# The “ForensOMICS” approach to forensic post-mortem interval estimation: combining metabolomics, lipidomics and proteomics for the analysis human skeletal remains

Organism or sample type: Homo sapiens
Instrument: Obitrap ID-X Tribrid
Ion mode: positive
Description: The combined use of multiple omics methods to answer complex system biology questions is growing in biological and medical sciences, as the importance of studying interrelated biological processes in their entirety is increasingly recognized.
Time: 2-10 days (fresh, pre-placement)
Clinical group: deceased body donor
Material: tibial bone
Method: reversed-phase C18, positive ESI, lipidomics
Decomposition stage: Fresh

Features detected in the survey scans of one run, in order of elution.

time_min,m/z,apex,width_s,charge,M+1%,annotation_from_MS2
3.53,702.2127,1.5e6,6,1,63,
3.58,860.6651,5.8e6,5,1,48,
3.66,816.6394,3.6e6,7,1,46,C42H90NO13+
3.71,436.3424,1.9e6,4,1,30,
3.72,962.6701,2.9e6,5,1,70,
3.73,772.6136,3.6e6,5,1,49,C40H86NO12+
3.74,934.6387,2.6e6,5,1,63,
3.82,440.3267,3.1e6,3,1,26,
3.82,358.3083,2.1e6,2,1,23,
3.82,371.3160,1.6e6,6,1,27,
3.83,728.5878,2.3e6,6,1,44,
3.83,393.2981,1.7e6,3,1,25,
3.89,433.3888,1.7e6,6,1,32,
3.93,430.2614,5.1e6,3,1,26,
3.93,684.5613,4.0e6,5,1,39,
3.93,455.3708,2.4e6,3,1,15,
3.93,443.3346,1.6e6,3,1,22,
4.00,368.4254,3.1e6,6,1,28,
4.05,508.4569,1.8e6,9,1,32,
4.05,640.5356,1.8e6,6,1,44,
4.10,463.3785,2.1e6,5,-,-,
4.10,508.4357,1.8e6,5,1,31,C31H58NO4+
4.10,770.0477,1.8e6,13,2,48,
4.13,596.5090,1.7e6,6,1,37,
4.55,675.6754,4.2e6,5,1,48,C44H87N2O2+
4.55,419.3158,3.3e6,17,1,35,
4.55,360.3238,2.5e6,5,1,24,
4.60,464.3733,5.1e6,26,1,32,
4.60,441.2975,1.9e6,17,-,-,
4.79,441.2973,1.6e6,6,1,28,
4.84,655.4899,2.4e6,5,1,48,
4.91,508.4357,2.0e6,6,1,42,
5.27,675.5425,1.5e7,6,1,42,C37H75N2O6P [M+H]+
5.42,701.5585,1.2e7,7,1,41,C39H77N2O6P [M+H]+
5.52,429.3727,1.6e6,6,1,34,C29H49O2+
5.56,432.3553,1.0e7,5,1,14,
5.59,476.4098,7.0e6,5,1,33,
5.60,431.3519,3.0e7,5,-,-,C28H47O3+
5.60,680.5815,1.7e6,6,1,45,
5.68,531.4073,2.7e7,6,1,32,
5.68,576.4648,2.5e7,6,1,36,C32H66NO5S+
5.68,553.3892,5.8e6,6,1,35,
5.84,689.5580,1.0e7,6,-,-,
5.87,690.5613,4.5e6,6,1,26,
5.99,678.5656,1.8e6,6,1,55,
6.04,719.5688,4.4e6,6,1,48,C39H79N2O7P [M+H]+
6.12,725.5197,5.0e6,33,-,-,
6.12,755.5301,2.2e6,24,-,-,
6.12,748.5357,1.6e6,36,-,-,
6.17,637.4675,5.3e6,24,2,64,
6.17,703.5065,5.2e6,28,2,77,
6.17,659.4805,5.2e6,25,-,-,
6.17,615.4543,4.4e6,125,2,73,
6.17,681.9953,4.2e6,36,-,-,
6.17,571.4280,3.4e6,28,2,73,
6.17,667.4782,2.9e6,10,1,31,
6.17,593.9429,2.6e6,33,-,-,
6.17,791.5583,2.5e6,25,1,47,
6.17,601.4387,2.5e6,33,-,-,
6.17,549.4153,2.5e6,28,-,-,
6.17,527.4020,2.1e6,25,2,55,
6.17,645.9667,2.1e6,25,2,46,
6.17,623.9534,1.8e6,24,-,-,
6.17,557.4124,1.8e6,35,-,-,
6.17,579.4255,1.8e6,33,2,81,
6.17,756.0318,1.7e6,10,-,-,
6.17,535.3997,1.6e6,18,2,51,
6.31,447.3832,5.1e6,6,1,29,
6.40,725.5557,1.8e7,8,1,43,
6.40,722.5467,1.8e6,6,-,-,
6.41,703.5739,3.8e8,7,1,45,
6.42,723.0484,1.5e6,6,1,20,
6.47,747.5327,4.7e6,41,-,-,
6.47,659.9826,4.6e6,41,-,-,
6.47,791.5585,3.3e6,9,-,-,
6.47,689.9930,2.2e6,41,-,-,
6.47,734.0191,1.9e6,41,-,-,
6.47,704.5166,1.8e6,3,-,-,
6.47,732.5487,1.8e6,6,1,40,
6.47,782.5684,1.4e6,4,1,57,
6.57,1194.8154,1.2e7,5,1,81,
6.57,729.5899,1.0e7,7,1,43,C41H82N2O6P+
6.67,758.5682,3.4e6,6,1,44,C42H81NO8P+
6.67,566.4772,1.8e6,6,1,41,C34H64NO5+
6.75,510.4877,5.8e6,6,1,35,Cer 32:1;O2; C32H63NO3 [M+H]+
6.75,492.4775,4.0e6,6,-,-,
6.75,532.4695,2.5e6,6,1,32,
6.82,705.5897,5.4e7,5,1,44,C39H82N2O6P+
6.82,631.4955,2.7e6,5,1,45,
6.82,727.5716,2.7e6,5,1,47,
6.83,586.4379,1.5e6,5,1,42,
6.84,652.4485,1.9e6,6,1,48,
6.85,660.4840,1.8e6,41,-,-,
6.86,536.5032,7.2e6,6,1,39,
6.86,518.4928,4.2e6,6,1,36,C34H64NO2+
6.86,558.4849,2.8e6,6,1,40,
6.92,536.1649,3.3e6,5,1,49,
6.95,717.5897,1.5e7,6,1,44,
7.16,742.5737,2.1e6,6,1,45,PC O-34:3; C42H80NO7P [M+H]+
7.16,369.3520,1.8e6,7,1,25,C27H45+
7.23,546.4852,3.6e6,4,1,35,
7.24,524.5033,8.2e6,5,1,38,C33H65NO3 [M+H]+
7.24,506.4928,5.6e6,4,1,34,
7.24,682.5970,2.1e6,8,1,43,
7.27,601.9406,1.5e6,43,-,-,
7.31,719.6052,1.8e6,7,1,52,
7.37,734.5686,2.0e7,6,1,46,
7.37,430.3803,2.0e6,6,1,34,
7.42,731.6054,7.5e7,5,1,46,SM 36:1;O2; C41H83N2O6P [M+H]+
7.42,760.5838,1.3e7,5,1,47,PC 34:1; C42H82NO8P [M+H]+
7.42,753.5869,4.6e6,4,1,50,C41H83N2NaO6P+
7.49,726.0217,3.7e6,46,-,-,
7.50,593.4414,3.3e6,44,-,-,
7.50,786.5997,3.3e6,4,1,51,PC 36:2; C44H84NO8P [M+H]+
7.50,769.5459,3.2e6,25,2,81,
7.50,689.4910,2.7e6,25,-,-,
7.50,645.4650,2.6e6,87,-,-,
7.50,711.5044,2.5e6,39,2,77,
7.50,623.4518,2.4e6,43,-,-,
7.50,667.9800,1.7e6,46,-,-,
7.50,549.9170,1.6e6,43,-,-,
7.53,757.6209,4.8e6,6,1,49,SM 38:2;O2; C43H85N2O6P [M+H]+
7.53,783.6364,2.7e6,7,1,49,C45H87N2O6P [M+H]+
7.55,608.5244,6.1e6,5,1,40,C37H70NO5+
7.55,563.4664,2.9e6,5,1,39,C35H63O5+
7.58,616.6019,1.3e7,6,1,47,C41H78NO2+
7.62,809.6521,3.0e6,7,1,49,C47H90N2O6P+
7.70,748.0344,3.0e6,46,-,-,
7.70,814.0734,1.6e6,43,-,-,
7.74,560.5005,1.2e7,7,1,38,
7.74,1076.0295,9.1e6,4,1,78,C68H135N2O6+
7.74,1098.0112,8.1e6,5,1,76,
7.74,610.1832,2.1e6,4,1,60,
7.75,538.5185,1.2e8,5,1,37,Cer 34:1;O2; C34H67NO3 [M+H]+
7.75,520.5083,7.6e7,5,1,37,C34H66NO2+
7.75,733.6209,1.5e7,4,1,47,SM 36:0;O2; C41H85N2O6P [M+H]+
7.75,566.4771,4.8e6,4,1,36,C34H64NO5+
7.75,583.5764,3.8e6,5,1,41,
7.75,1121.0871,2.2e6,5,1,74,
7.75,726.5231,1.9e6,10,-,-,
7.75,594.5084,1.1e7,4,1,41,
7.78,608.5240,3.3e6,7,1,37,
7.80,718.5735,2.2e6,6,1,44,C40H80NO7P [M+H]+
7.83,564.5342,3.8e6,4,1,37,Cer 36:2;O2; C36H69NO3 [M+H]+
7.84,546.5239,1.5e6,5,1,40,C36H68NO2+
7.85,744.5883,1.6e6,5,1,31,
7.88,736.5419,4.1e6,10,1,48,
7.88,745.6212,2.5e6,5,1,50,SM 37:1;O2; C42H85N2O6P [M+H]+
7.89,773.5367,1.9e6,8,-,-,
7.89,722.5256,1.8e6,10,1,47,
7.89,708.5104,1.2e8,10,1,48,
7.89,686.4377,4.7e6,9,1,27,
7.90,680.4789,2.6e8,6,1,47,
7.90,706.4948,2.5e6,5,-,-,
7.90,707.4931,2.0e6,9,-,-,
7.91,663.4529,3.6e8,6,1,45,
7.91,635.5430,2.2e6,7,-,-,
7.92,720.5890,1.8e6,6,1,51,C40H83NO7P+
7.92,797.6516,1.6e6,7,1,50,C46H90N2O6P+
7.93,711.5186,2.3e6,9,-,-,
7.94,634.5395,4.4e6,7,-,-,
7.94,532.4387,2.8e6,6,1,32,
7.94,515.4121,2.2e6,5,1,24,
7.95,685.4343,1.0e7,9,-,-,
7.97,746.6047,1.8e6,6,1,47,
8.05,540.5346,1.0e7,5,1,36,
8.05,562.5163,1.7e6,5,1,38,
8.07,594.5083,1.8e6,5,1,36,
8.07,667.9800,1.8e6,165,2,45,
8.11,632.5968,5.0e7,5,1,46,C41H78NO3+
8.11,527.4021,1.6e6,63,-,-,
8.11,974.7996,1.6e6,14,1,61,
8.16,552.5345,3.5e6,5,1,39,Cer 35:1;O2; C35H69NO3 [M+H]+
8.16,534.5241,1.8e6,5,1,41,C35H68NO2+
8.19,762.5998,4.3e6,6,1,48,PC 34:0; C42H84NO8P [M+H]+
8.20,689.9930,1.6e6,143,-,-,
8.23,550.6279,6.6e6,5,1,42,
8.26,788.6144,2.9e6,6,1,49,PC 36:1; C44H86NO8P [M+H]+
8.27,781.6182,1.8e6,5,1,56,C43H87N2O6P [M+Na]+
8.28,759.6362,3.1e7,6,1,47,C43H87N2O6P [M+H]+
8.31,811.6674,5.9e7,6,1,52,
8.31,833.6489,3.5e6,5,1,45,C47H91N2O6P [M+Na]+
8.35,785.6521,3.0e7,6,1,51,C45H90N2O6P+
8.35,684.2022,1.6e6,5,1,62,
8.35,807.6343,1.4e6,5,1,53,C45H89N2NaO6P+
8.39,660.5557,3.2e6,6,1,48,C41H70O5 [M+NH4]+
8.41,589.4797,1.6e6,7,1,42,
8.42,584.5243,1.5e6,6,-,-,
8.51,610.5398,1.1e7,9,1,43,
8.51,615.4939,4.7e6,10,1,38,
8.51,744.6495,3.0e6,13,1,53,
8.51,575.5027,1.9e6,10,1,43,
8.51,814.6802,1.7e6,11,1,48,
8.52,746.5620,2.3e6,57,1,37,
8.52,717.6216,2.0e6,11,-,-,
8.52,688.5197,1.7e6,58,-,-,
8.52,734.0193,1.5e6,64,-,-,
8.54,780.6337,2.0e6,9,1,50,
8.55,761.6522,3.4e6,5,1,40,C43H89N2O6P [M+H]+
8.55,840.6902,3.2e6,10,1,56,
8.55,550.5542,1.8e6,5,1,45,
8.55,808.6645,1.6e6,10,1,59,HexCer 42:3;O2; C48H89NO8 [M+H]+
8.56,548.5398,9.2e6,5,1,37,C36H70NO2+
8.56,601.5186,4.4e6,5,1,43,
8.56,588.5321,1.8e6,5,1,43,
8.57,566.5501,1.9e7,5,1,41,Cer 36:1;O2; C36H71NO3 [M+H]+
8.59,636.5557,4.7e7,5,1,43,DG 36:3; C39H70O5 [M+NH4]+
8.59,664.5870,1.1e7,6,1,49,
8.59,641.5111,7.3e6,6,1,44,
8.59,716.6182,4.0e6,11,-,-,C45H82NO5+
8.59,831.6938,2.4e6,6,1,58,
8.59,619.5290,1.5e6,5,1,43,
8.60,799.6679,1.2e7,5,1,51,C46H92N2O6P+
8.60,813.6818,2.8e6,9,-,-,SM 42:2;O2; C47H93N2O6P [M+H]+
8.65,976.8151,1.7e6,17,1,57,
8.65,773.6524,7.8e6,6,1,50,C44H89N2O6P [M+H]+
8.65,866.7064,3.6e6,5,1,56,
8.65,592.5660,2.2e6,5,1,37,
8.67,838.6754,2.0e6,6,1,68,
8.68,950.7985,2.0e6,19,1,52,
8.71,922.7688,2.5e6,17,1,56,
8.80,948.7843,2.7e6,17,1,61,C57H106NO9+
8.84,568.5656,1.8e6,5,1,44,Cer 36:0;O2; C36H73NO3 [M+H]+
8.86,766.6536,4.7e6,8,-,-,
8.86,565.5660,2.5e6,4,1,33,C36H73N2O2+
8.86,972.7332,2.2e6,4,1,57,C54H101NO13 [M+H]+
8.86,610.6238,1.9e6,5,1,45,
8.87,738.6237,2.4e6,8,1,54,
8.89,767.6576,2.4e6,9,1,22,
8.92,792.6700,8.1e6,5,1,53,
8.92,764.6390,5.4e6,10,1,49,
8.95,835.6647,1.0e7,5,1,54,C47H93N2NaO6P+
8.97,813.6831,1.8e8,6,1,52,
8.97,758.2206,1.5e6,4,1,48,
9.00,787.6677,1.3e8,6,1,50,
9.00,839.6983,1.5e6,7,-,-,
9.01,809.6497,5.9e6,5,1,54,
9.02,790.6542,3.3e6,8,1,71,
9.05,818.6853,4.4e6,7,1,53,
9.06,842.7049,2.9e6,5,1,50,
9.08,868.7215,2.8e6,3,1,56,
9.09,662.5713,3.0e6,5,1,46,DG 38:4; C41H72O5 [M+NH4]+
9.11,577.5182,2.8e6,5,1,34,
9.14,612.5553,1.1e7,4,1,46,DG 34:1; C37H70O5 [M+NH4]+
9.14,548.5032,8.7e6,5,1,42,C35H66NO3+
9.14,617.5107,4.3e6,6,1,35,
9.15,603.5340,7.3e6,4,1,44,C39H71O4+
9.15,643.5264,7.3e6,6,1,44,
9.15,950.7997,5.2e6,14,-,-,
9.15,924.7839,3.9e6,8,1,60,
9.15,827.6987,2.8e6,5,1,67,
9.15,904.7572,2.2e6,14,1,61,
9.15,955.7579,1.8e6,6,1,49,
9.15,929.7438,1.5e6,8,-,-,
9.16,638.5710,4.0e7,5,1,42,DG 36:2; C39H72O5 [M+NH4]+
9.16,666.6025,5.6e6,7,1,43,
9.16,782.6492,3.5e6,5,1,55,
9.18,842.7040,3.2e6,5,1,47,C49H97NO7P+
9.18,948.7838,1.7e6,25,-,-,
9.19,815.6974,9.4e6,6,1,51,C47H95N2O6P [M+H]+
9.19,840.6905,5.1e6,5,1,56,
9.19,808.6647,4.5e6,5,1,56,
9.19,810.6795,4.2e6,5,1,50,HexCer 42:2;O2; C48H91NO8 [M+H]+
9.19,868.7215,3.7e6,6,1,62,
9.19,836.6955,1.9e6,6,1,59,
9.23,726.6384,1.6e6,6,1,45,
9.24,784.6646,2.8e6,5,1,52,HexCer 40:1;O2; C46H89NO8 [M+H]+
9.25,789.6831,7.7e6,5,1,54,C45H93N2O6P [M+H]+
9.26,951.8035,3.2e6,14,1,89,
9.26,978.8308,2.6e6,7,1,66,
9.26,578.5860,2.5e6,5,1,42,C38H76NO2+
9.30,594.5814,8.0e6,6,1,45,
9.30,576.5708,2.9e6,6,1,43,
9.32,801.6833,2.7e7,6,1,52,
9.32,646.6128,2.2e7,5,1,46,Cer 42:3;O2; C42H79NO3 [M+H]+
9.32,628.6022,5.0e6,5,1,47,C42H78NO2+
9.32,668.5947,2.9e6,5,1,40,C42H79NNaO3+
9.32,691.6704,1.5e6,6,1,59,
9.32,974.7988,1.5e6,20,1,68,
9.37,620.5970,9.6e6,5,1,45,
9.37,602.5866,2.5e6,6,1,48,C40H76NO2+
9.37,806.6855,1.5e6,9,-,-,
9.41,794.6851,1.1e7,10,-,-,
9.41,768.6663,2.3e6,10,1,41,
9.41,796.6926,1.6e6,10,-,-,
9.44,850.7113,2.2e6,11,1,55,
9.45,878.7415,2.9e6,15,1,59,
9.47,771.6102,2.1e6,9,-,-,
9.51,792.6704,1.0e7,9,1,57,
9.51,766.6549,8.7e6,10,1,53,
9.51,795.6891,5.9e6,10,-,-,
9.51,876.7271,4.1e6,11,1,58,C53H98NO8+
9.51,797.6255,2.0e6,9,1,63,
9.52,820.7013,1.2e7,10,1,54,
9.53,974.7485,2.4e6,5,1,71,Hex2Cer 42:1;O2; C54H103NO13 [M+H]+
9.55,880.7561,1.7e6,11,-,-,
9.56,905.7613,4.4e6,13,-,-,
9.58,930.7733,9.3e6,14,1,68,
9.58,932.7878,9.2e6,11,1,54,
9.58,904.7574,8.3e6,12,-,-,
9.58,902.7429,7.1e6,10,1,60,C55H96O8 [M+NH4]+
9.58,906.7712,5.5e6,7,1,50,
9.58,634.6127,4.2e6,4,1,45,Cer 41:2;O2; C41H79NO3 [M+H]+
9.58,862.7459,3.1e6,6,1,50,
9.58,841.7143,3.1e6,5,1,49,C49H98N2O6P+
9.58,834.7166,2.4e6,15,1,57,
9.58,992.8459,2.0e6,10,1,60,
9.58,964.8149,1.8e6,13,1,60,
9.59,909.7132,1.7e6,10,1,50,
9.62,608.5972,2.8e6,5,1,35,Cer 39:1;O2; C39H77NO3 [M+H]+
9.63,815.6993,1.4e8,5,1,53,C47H95N2O6P [M+H]+
9.64,837.6805,6.3e6,5,1,58,
9.67,956.7893,4.5e6,19,-,-,C59H106NO8+
9.67,772.2730,2.2e6,4,1,68,
9.67,935.7290,1.5e6,10,1,42,
9.69,928.7585,5.3e6,16,1,58,
9.69,958.8039,5.0e6,12,1,59,
9.69,888.7620,3.8e6,15,1,58,
9.69,860.7322,3.6e6,15,1,54,
9.70,960.8188,3.7e6,6,1,52,
9.77,914.7778,4.9e6,17,1,60,
9.77,886.7477,4.5e6,17,1,64,C55H96O7 [M+NH4]+
9.77,640.5870,3.1e6,4,1,45,DG 36:1; C39H74O5 [M+NH4]+
9.78,940.7944,3.6e6,16,1,69,
9.82,913.7662,2.6e6,16,-,-,
9.83,726.6387,7.4e6,5,1,52,
9.83,812.6962,3.4e6,5,1,55,HexCer 42:1;O2; C48H93NO8 [M+H]+
9.83,698.6074,3.2e6,6,1,53,C45H80NO4+
9.84,817.7142,4.4e6,5,1,52,
9.87,648.6281,7.9e7,5,1,47,Cer 42:2;O2; C42H81NO3 [M+H]+
9.87,630.6177,2.1e7,4,1,46,C42H80NO2+
9.87,632.6322,9.8e6,5,1,45,
9.87,670.6102,6.4e6,5,1,50,
9.88,912.7631,4.4e6,16,-,-,
9.88,693.6859,3.7e6,5,1,43,
9.91,606.6171,8.9e6,5,1,45,C40H80NO2+
9.92,622.6124,4.0e7,5,1,44,Cer 40:1;O2; C40H79NO3 [M+H]+
9.92,604.6022,1.3e7,4,1,44,C40H78NO2+
9.92,829.7146,2.4e6,5,1,60,
9.93,644.5946,3.9e6,5,1,46,
9.93,852.7265,2.2e6,10,-,-,
9.94,878.7426,1.1e7,9,1,62,
9.95,647.4582,2.1e6,8,1,49,
10.00,906.7709,1.6e7,12,1,48,
10.00,1020.8781,2.1e6,12,1,64,
10.00,794.6855,1.6e6,9,-,-,
10.00,904.7584,3.5e7,10,-,-,
10.00,933.7923,1.8e7,10,1,57,
10.00,994.8599,2.0e6,13,-,-,
10.03,932.7880,3.2e7,10,-,-,
10.03,905.7616,2.1e7,10,-,-,
10.03,958.8048,1.8e7,9,1,63,
10.03,909.7135,4.0e6,10,1,54,
10.04,935.7288,3.3e6,10,1,53,
10.04,993.8496,2.1e6,15,-,-,
10.04,662.6440,1.7e6,6,1,46,
10.07,954.7737,2.5e6,24,1,70,C57H105NNaO8+
10.07,827.7114,1.9e6,10,1,53,
10.07,911.7274,1.4e6,11,1,26,
10.08,930.7739,3.0e7,9,1,67,
10.08,862.7475,1.1e7,8,1,55,
10.08,960.8176,9.3e6,11,1,56,
10.08,992.8465,3.0e6,13,-,-,
10.08,650.6438,2.8e6,4,1,46,
10.08,836.7316,2.1e6,12,1,53,
10.08,937.7444,1.9e6,12,1,24,
10.09,890.7749,1.2e7,9,1,47,
10.09,853.7266,3.7e6,9,1,64,
10.09,846.2908,1.7e6,5,-,-,
10.10,847.2916,1.5e6,4,-,-,
10.13,624.6281,1.7e6,5,1,42,Cer 40:0;O2; C40H81NO3 [M+H]+
10.15,893.7183,3.2e6,13,1,61,
10.16,888.7632,2.6e7,11,1,58,C55H98O7 [M+NH4]+
10.16,916.7926,2.2e7,13,1,54,
10.16,942.8097,1.6e7,12,1,64,
10.16,919.7334,3.0e6,13,1,60,
10.19,914.7787,2.3e7,12,1,65,C57H100O7 [M+NH4]+
10.20,636.6284,1.3e7,4,1,47,Cer 41:1;O2; C41H81NO3 [M+H]+
10.20,618.6178,3.3e6,5,1,52,
10.30,940.7938,7.3e6,14,1,62,
10.30,886.7479,5.8e6,12,1,64,C55H100NO7+
10.30,938.7780,2.9e6,17,-,-,
10.30,860.7321,2.4e6,13,1,65,
10.30,982.8047,2.2e6,27,1,65,
10.39,880.7582,6.6e6,10,-,-,
10.39,912.7635,5.7e6,13,1,75,C57H102NO7+
10.39,726.6391,1.4e6,4,1,56,
10.42,911.7294,4.9e6,8,1,31,
10.43,932.7896,6.1e7,9,1,63,
10.43,906.7742,5.3e7,8,1,60,C55H104NO8+
10.43,960.8207,2.4e7,9,1,65,
10.43,937.7448,4.9e6,9,1,30,
10.43,711.5047,2.4e6,123,-,-,
10.43,939.7810,2.1e6,7,-,-,
10.43,734.6438,1.6e6,8,1,53,
10.44,956.7891,4.8e6,14,1,69,
10.45,744.6527,6.2e6,4,1,54,
10.46,699.5949,1.7e7,5,1,47,
10.46,634.6482,9.6e6,6,1,48,C42H85NO3 [M+H-H2O]+
10.46,672.6260,3.1e6,6,1,47,
